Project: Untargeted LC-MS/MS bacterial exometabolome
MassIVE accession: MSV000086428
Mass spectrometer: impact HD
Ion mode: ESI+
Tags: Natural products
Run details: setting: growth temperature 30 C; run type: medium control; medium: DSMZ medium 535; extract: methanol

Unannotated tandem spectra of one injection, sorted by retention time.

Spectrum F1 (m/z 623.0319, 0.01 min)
289.924 (4), 331.939 (7), 351.949 (5), 353.942 (4), 393.961 (13), 413.968 (11), 415.964 (11), 455.981 (15), 457.975 (4), 475.989 (15), 477.984 (29), 478.984 (4), 540.003 (79), 541.006 (9), 558.014 (31), 623.032 (100)

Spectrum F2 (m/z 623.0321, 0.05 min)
289.927 (4), 331.940 (7), 351.947 (4), 393.961 (14), 413.967 (10), 415.963 (9), 455.981 (11), 475.988 (16), 477.983 (28), 540.003 (69), 541.003 (9), 558.014 (23), 623.031 (100)

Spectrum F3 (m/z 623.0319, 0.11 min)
289.926 (5), 331.940 (6), 351.947 (5), 393.960 (14), 413.967 (10), 415.965 (10), 455.981 (12), 475.988 (15), 477.984 (28), 540.003 (74), 541.004 (8), 558.013 (27), 623.032 (100)

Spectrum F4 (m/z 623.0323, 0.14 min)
289.925 (5), 331.940 (8), 351.949 (6), 393.961 (15), 413.969 (10), 415.965 (10), 455.980 (13), 457.978 (5), 475.990 (18), 477.983 (29), 540.004 (76), 541.005 (10), 558.015 (26), 623.032 (100)

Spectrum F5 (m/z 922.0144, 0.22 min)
136.905 (5), 175.089 (30), 186.964 (8), 191.049 (100), 192.053 (7), 197.075 (6), 200.014 (9), 207.025 (61), 219.058 (77), 222.998 (17), 235.033 (44), 237.028 (5), 262.905 (5), 268.982 (21), 276.883 (6), 284.951 (7), 331.027 (6), 344.965 (6), 350.989 (6), 355.073 (31), 359.150 (8), 360.154 (9), 371.047 (9), 383.071 (9), 387.169 (7), 399.043 (6), 433.000 (13), 441.163 (12), 442.165 (8), 469.166 (7), 514.912 (5), 515.009 (7), 527.254 (9), 555.239 (6), 596.926 (7), 922.012 (44)

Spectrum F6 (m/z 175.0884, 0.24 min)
70.014 (100), 70.996 (3), 71.019 (6), 72.029 (3), 98.015 (4), 112.047 (4), 116.030 (12), 130.060 (24), 175.090 (10)

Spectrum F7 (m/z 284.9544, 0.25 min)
83.997 (11), 84.034 (5), 86.051 (4), 97.031 (3), 98.014 (5), 104.949 (54), 110.030 (12), 115.046 (4), 116.029 (5), 119.963 (3), 120.927 (76), 122.886 (4), 136.037 (7), 136.902 (6), 137.033 (4), 138.055 (13), 139.014 (24), 140.020 (4), 155.049 (4), 163.054 (3), 167.013 (3), 175.088 (13), 181.067 (100), 182.069 (8), 202.940 (4), 203.025 (4), 208.083 (8), 209.067 (82), 209.101 (11), 210.069 (10), 219.059 (5), 221.078 (5), 226.096 (17), 251.093 (7), 268.121 (9), 268.152 (3)

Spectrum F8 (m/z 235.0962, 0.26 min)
70.014 (4), 80.996 (3), 82.004 (9), 83.013 (5), 92.999 (5), 110.030 (100), 111.033 (6), 121.000 (4), 137.035 (3), 138.030 (2), 149.037 (3), 154.040 (6), 162.071 (13), 166.029 (4), 207.098 (7), 217.084 (7), 235.096 (50)

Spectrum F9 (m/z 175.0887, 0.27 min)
70.014 (100), 71.017 (6), 72.030 (7), 84.033 (4), 97.032 (2), 98.930 (2), 110.029 (2), 116.031 (16), 130.060 (29), 131.062 (3), 158.059 (3), 175.088 (8)

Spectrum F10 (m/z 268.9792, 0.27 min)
83.013 (5), 84.035 (3), 86.051 (5), 95.016 (4), 104.950 (67), 110.029 (100), 111.033 (7), 125.032 (7), 138.018 (2), 141.031 (3), 153.032 (18), 156.044 (87), 157.047 (5), 166.029 (3), 178.104 (5), 186.968 (6), 195.048 (13), 211.084 (8), 212.082 (3), 221.080 (2), 223.129 (2), 250.118 (3), 254.106 (2)

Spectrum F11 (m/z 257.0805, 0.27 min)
70.014 (12), 84.033 (70), 86.050 (20), 98.016 (15), 98.931 (21), 104.949 (12), 110.029 (48), 111.032 (8), 112.040 (7), 116.946 (18), 125.033 (18), 126.036 (9), 127.050 (8), 129.065 (23), 130.010 (10), 130.048 (48), 134.960 (12), 147.078 (29), 150.934 (7), 152.974 (9), 155.049 (56), 156.044 (12), 167.087 (7), 168.091 (18), 173.982 (7), 176.036 (100), 181.067 (8), 195.088 (20), 196.090 (29), 197.073 (6), 199.082 (22), 214.107 (8), 215.061 (7), 222.103 (8), 255.144 (7), 257.081 (38)

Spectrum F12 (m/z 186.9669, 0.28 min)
70.014 (7), 72.031 (6), 83.996 (5), 84.032 (30), 84.991 (15), 85.033 (4), 86.050 (6), 95.015 (5), 100.966 (5), 102.961 (10), 104.950 (100), 118.042 (5), 118.978 (11), 119.980 (13), 120.976 (15), 130.049 (5), 136.993 (15), 137.991 (9), 138.992 (20), 143.005 (4)

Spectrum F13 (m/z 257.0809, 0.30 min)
70.014 (3), 83.013 (4), 83.997 (11), 84.033 (100), 85.037 (4), 86.050 (22), 92.999 (2), 98.016 (2), 98.931 (5), 102.012 (6), 110.030 (28), 111.050 (2), 112.041 (2), 116.946 (3), 125.033 (2), 129.064 (32), 130.012 (5), 130.049 (36), 134.960 (3), 147.079 (15), 152.111 (3), 155.052 (5), 156.044 (7), 157.064 (3), 181.068 (3), 195.086 (4), 197.138 (4), 199.081 (3), 215.112 (2), 240.113 (3), 257.081 (10)

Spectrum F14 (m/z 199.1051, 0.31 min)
70.014 (11), 83.013 (6), 83.998 (4), 84.033 (31), 86.049 (16), 92.999 (5), 95.015 (7), 98.931 (14), 99.011 (6), 110.030 (100), 111.033 (7), 112.043 (3), 115.046 (2), 116.945 (7), 124.996 (2), 129.064 (3), 130.012 (5), 130.048 (2), 134.960 (7), 150.934 (4), 152.974 (5), 155.049 (2), 155.086 (4), 156.044 (62), 157.046 (4), 157.076 (3), 174.105 (4), 175.090 (3), 178.104 (11), 179.106 (3), 183.084 (9), 195.086 (3)

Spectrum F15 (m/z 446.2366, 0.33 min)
70.014 (7), 84.033 (5), 104.010 (8), 129.065 (14), 130.031 (9), 130.048 (10), 141.067 (3), 147.078 (31), 148.081 (2), 158.031 (2), 169.066 (3), 175.060 (18), 203.059 (5), 209.104 (3), 226.132 (12), 235.097 (5), 244.144 (100), 245.147 (14), 315.188 (12), 446.237 (15)

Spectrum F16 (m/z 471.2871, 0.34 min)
70.014 (4), 84.033 (4), 110.030 (3), 129.065 (16), 130.012 (5), 147.042 (27), 183.120 (2), 227.080 (7), 235.097 (100), 236.100 (14), 244.108 (92), 245.111 (12), 343.184 (3), 471.287 (6)

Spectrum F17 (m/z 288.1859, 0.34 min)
70.014 (18), 84.033 (4), 86.049 (25), 98.016 (3), 98.932 (4), 110.029 (8), 112.046 (10), 114.061 (3), 115.046 (5), 116.030 (23), 116.945 (4), 129.065 (4), 130.060 (14), 133.060 (3), 152.973 (2), 155.053 (3), 156.080 (9), 157.077 (3), 158.060 (23), 166.091 (2), 175.089 (100), 176.092 (7), 181.069 (3), 185.075 (3), 207.028 (2), 212.102 (4), 225.148 (3), 228.148 (3), 229.132 (8), 248.061 (2), 253.145 (4), 271.158 (13), 288.186 (30)

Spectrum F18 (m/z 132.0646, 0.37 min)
69.020 (3), 70.014 (2), 73.014 (3), 80.997 (6), 82.004 (4), 83.014 (9), 84.033 (14), 86.049 (100), 87.052 (4), 93.000 (6), 110.030 (23), 111.979 (7), 112.989 (2), 123.040 (3)

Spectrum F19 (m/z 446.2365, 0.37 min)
70.014 (8), 84.033 (7), 86.050 (2), 104.010 (8), 110.030 (2), 127.048 (3), 129.064 (22), 130.032 (10), 130.048 (10), 141.066 (3), 147.078 (31), 148.082 (2), 158.031 (2), 169.067 (3), 175.060 (19), 203.059 (4), 209.103 (3), 226.132 (14), 227.118 (2), 235.096 (35), 236.099 (5), 244.144 (100), 245.148 (14), 315.188 (11), 446.237 (16)

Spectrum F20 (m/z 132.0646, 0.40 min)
69.018 (5), 81.000 (8), 82.007 (4), 83.013 (24), 84.032 (6), 86.049 (100), 92.998 (10), 95.015 (4), 110.030 (31), 122.033 (14)

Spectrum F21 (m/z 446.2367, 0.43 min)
70.013 (2), 84.033 (17), 101.064 (3), 104.010 (5), 116.030 (4), 127.048 (26), 128.052 (2), 129.065 (100), 130.031 (3), 130.050 (3), 130.068 (8), 147.078 (12), 175.060 (24), 176.063 (2), 203.059 (3), 226.132 (5), 227.116 (3), 235.097 (6), 244.145 (40), 245.148 (5), 260.123 (9), 315.189 (3), 446.238 (8)

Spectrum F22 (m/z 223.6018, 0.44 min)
70.014 (8), 82.018 (2), 84.033 (58), 85.037 (3), 101.064 (2), 104.010 (8), 110.029 (4), 111.050 (2), 112.035 (2), 116.030 (14), 125.033 (19), 127.049 (9), 129.065 (100), 130.030 (2), 130.049 (4), 130.068 (7), 147.078 (4), 154.040 (9), 181.104 (5), 209.103 (40)

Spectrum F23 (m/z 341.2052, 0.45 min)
70.014 (27), 84.033 (19), 86.049 (14), 98.016 (5), 110.030 (89), 111.032 (6), 116.030 (6), 126.017 (5), 127.048 (5), 129.065 (25), 130.049 (21), 136.040 (11), 147.042 (6), 147.079 (42), 155.049 (9), 156.044 (11), 157.101 (14), 166.030 (13), 167.087 (3), 178.104 (8), 181.078 (6), 185.064 (6), 195.086 (6), 209.078 (10), 209.102 (5), 210.085 (4), 223.132 (6), 226.133 (12), 227.091 (30), 228.095 (5), 234.101 (10), 244.111 (8), 244.144 (100), 245.148 (14), 251.130 (6), 341.206 (33)

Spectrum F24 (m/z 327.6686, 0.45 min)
83.013 (2), 83.997 (2), 84.033 (47), 85.037 (3), 86.049 (10), 110.030 (100), 111.033 (6), 129.064 (14), 136.039 (3), 138.030 (4), 143.083 (3), 155.060 (3), 156.044 (12), 159.044 (2), 166.031 (4), 169.031 (2), 181.078 (4), 187.043 (4), 209.078 (8), 213.098 (4), 223.132 (4), 227.091 (46), 228.094 (6), 241.097 (5), 251.130 (3), 253.108 (2), 290.144 (2), 298.124 (8), 308.157 (4), 315.150 (2)

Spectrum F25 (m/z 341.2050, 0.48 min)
70.014 (25), 84.033 (14), 86.049 (13), 98.016 (6), 110.030 (100), 111.033 (6), 115.046 (4), 116.030 (6), 120.041 (7), 127.049 (4), 129.064 (21), 130.049 (16), 136.040 (13), 138.030 (6), 147.079 (31), 155.048 (5), 156.043 (10), 157.102 (4), 166.029 (14), 167.089 (3), 178.104 (9), 181.080 (6), 195.086 (5), 209.076 (8), 210.086 (3), 223.131 (5), 226.133 (10), 227.090 (31), 228.094 (5), 234.101 (7), 240.033 (4), 244.111 (5), 244.144 (69), 245.148 (9), 251.129 (6), 341.206 (19)

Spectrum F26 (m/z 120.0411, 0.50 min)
76.990 (14), 80.985 (4), 91.009 (49), 92.011 (4), 93.023 (3), 95.004 (11), 102.003 (13), 103.011 (100), 104.015 (16), 105.002 (17), 106.004 (2), 118.026 (6), 120.041 (15)

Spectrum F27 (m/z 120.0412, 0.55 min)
64.985 (3), 76.990 (16), 80.001 (3), 80.985 (5), 91.009 (53), 92.013 (6), 93.012 (2), 93.027 (3), 95.005 (17), 102.003 (10), 103.011 (100), 104.015 (9), 105.002 (22), 117.017 (3), 118.025 (9), 120.042 (14)

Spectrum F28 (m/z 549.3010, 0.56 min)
70.014 (2), 84.033 (8), 129.065 (100), 130.068 (7), 136.039 (18), 187.079 (44), 188.083 (5), 200.113 (23), 201.116 (3), 207.087 (12), 226.133 (2), 235.086 (5), 237.994 (2), 315.188 (14), 316.191 (2), 339.068 (2), 363.192 (8), 385.074 (7), 549.302 (13)

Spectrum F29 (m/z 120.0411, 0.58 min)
64.987 (2), 76.990 (11), 80.001 (3), 80.984 (6), 91.009 (55), 92.012 (5), 93.013 (3), 93.023 (3), 95.004 (13), 102.004 (11), 103.011 (100), 104.014 (12), 105.002 (32), 118.025 (15), 120.042 (18)

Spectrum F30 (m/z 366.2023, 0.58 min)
86.049 (7), 95.015 (3), 110.030 (100), 111.033 (6), 116.030 (5), 120.041 (8), 122.032 (3), 138.030 (9), 156.044 (12), 166.030 (62), 167.033 (4), 178.104 (22), 179.107 (3), 190.106 (7), 199.081 (2), 223.132 (22), 224.134 (3), 234.101 (34), 235.097 (27), 236.100 (3), 251.130 (31), 252.133 (4), 253.109 (12)

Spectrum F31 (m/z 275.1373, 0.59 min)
70.014 (10), 84.033 (9), 86.049 (3), 91.008 (19), 107.007 (2), 110.030 (2), 118.025 (3), 119.009 (24), 120.013 (2), 129.064 (40), 130.068 (3), 136.039 (100), 137.043 (7), 147.010 (5), 187.080 (66), 188.084 (6)

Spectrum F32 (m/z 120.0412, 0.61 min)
64.987 (3), 76.990 (15), 80.001 (2), 80.985 (6), 91.008 (55), 92.012 (4), 95.004 (16), 102.004 (6), 103.011 (100), 104.014 (9), 105.002 (24), 106.007 (4), 117.015 (2), 118.027 (6), 120.043 (11)

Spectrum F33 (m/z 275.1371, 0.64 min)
70.014 (10), 84.033 (11), 86.049 (3), 91.008 (21), 110.029 (3), 118.025 (2), 119.010 (24), 120.013 (2), 129.065 (45), 130.068 (3), 136.039 (100), 137.043 (9), 147.010 (8), 187.080 (73), 188.083 (6), 200.114 (3)

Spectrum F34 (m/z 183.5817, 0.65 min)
70.014 (3), 83.013 (10), 86.049 (9), 92.999 (10), 110.030 (100), 111.033 (6), 116.030 (4), 156.044 (5)

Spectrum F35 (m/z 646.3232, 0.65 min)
84.033 (2), 104.010 (11), 129.065 (7), 130.048 (2), 147.079 (14), 169.067 (3), 173.061 (9), 183.048 (3), 201.061 (36), 202.065 (2), 203.059 (3), 226.132 (10), 244.144 (100), 245.147 (13), 314.103 (9), 315.188 (19), 316.190 (3), 330.098 (4), 332.114 (26), 333.118 (4), 375.160 (2), 403.156 (6), 446.236 (5), 517.277 (2), 580.308 (4), 628.313 (4), 644.306 (7), 646.324 (76)

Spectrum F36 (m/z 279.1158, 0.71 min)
70.014 (5), 91.008 (19), 110.030 (2), 116.030 (26), 118.025 (2), 119.009 (21), 120.041 (2), 136.039 (100), 137.043 (10)

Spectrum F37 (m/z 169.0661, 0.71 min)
70.014 (100), 71.018 (13), 71.994 (24), 79.005 (6), 82.017 (5), 83.013 (5), 84.034 (17), 86.048 (4), 94.027 (4), 96.036 (37), 98.016 (28), 103.010 (18), 104.015 (29), 108.026 (6), 110.028 (11), 115.012 (9), 120.040 (11), 121.045 (42), 122.050 (4), 124.040 (8), 125.033 (5), 125.069 (5), 130.028 (15), 141.068 (19), 149.072 (5), 151.053 (7), 152.039 (11), 154.038 (9), 167.051 (7), 169.067 (93)

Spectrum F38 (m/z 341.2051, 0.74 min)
70.014 (100), 83.997 (48), 84.034 (56), 86.050 (54), 102.011 (14), 104.991 (16), 110.030 (90), 112.045 (26), 116.030 (18), 120.041 (21), 127.047 (18), 129.065 (75), 130.013 (20), 130.048 (21), 136.038 (31), 147.079 (43), 156.044 (21), 157.074 (15), 183.084 (29), 187.080 (21), 195.086 (17), 196.032 (19), 196.088 (14), 199.081 (47), 207.089 (15), 226.135 (21), 227.089 (29), 229.097 (22), 230.089 (23), 241.107 (26), 244.119 (15), 244.144 (93), 245.144 (15), 258.134 (19), 286.136 (20), 341.204 (18)

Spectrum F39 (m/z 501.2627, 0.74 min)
70.014 (6), 86.050 (15), 87.008 (3), 116.030 (4), 129.065 (3), 136.039 (4), 157.101 (69), 158.103 (6), 167.051 (6), 184.078 (5), 185.064 (3), 185.100 (32), 186.103 (3), 195.049 (6), 203.077 (100), 204.080 (11), 212.078 (8), 213.064 (3), 228.110 (6), 241.060 (21), 242.063 (3), 254.139 (4), 256.107 (4), 279.116 (4), 282.090 (4), 282.127 (3), 283.075 (35), 284.079 (6), 293.085 (3), 299.118 (8), 299.155 (11), 300.104 (18), 301.104 (3), 317.089 (3), 317.131 (18), 441.191 (6)

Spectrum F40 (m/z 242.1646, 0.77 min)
69.017 (3), 70.014 (5), 83.997 (3), 84.033 (46), 84.993 (18), 85.037 (3), 86.049 (27), 95.006 (3), 96.036 (7), 98.930 (2), 110.030 (20), 112.034 (26), 112.994 (20), 113.038 (2), 113.066 (51), 114.001 (7), 114.068 (4), 120.041 (7), 124.038 (5), 125.033 (5), 129.065 (11), 141.067 (96), 142.070 (8), 152.110 (47), 153.114 (5), 156.044 (4), 168.059 (3), 169.067 (9), 170.074 (18), 180.109 (8), 181.068 (16), 197.138 (54), 198.141 (7), 225.137 (100), 226.139 (12), 242.164 (11)
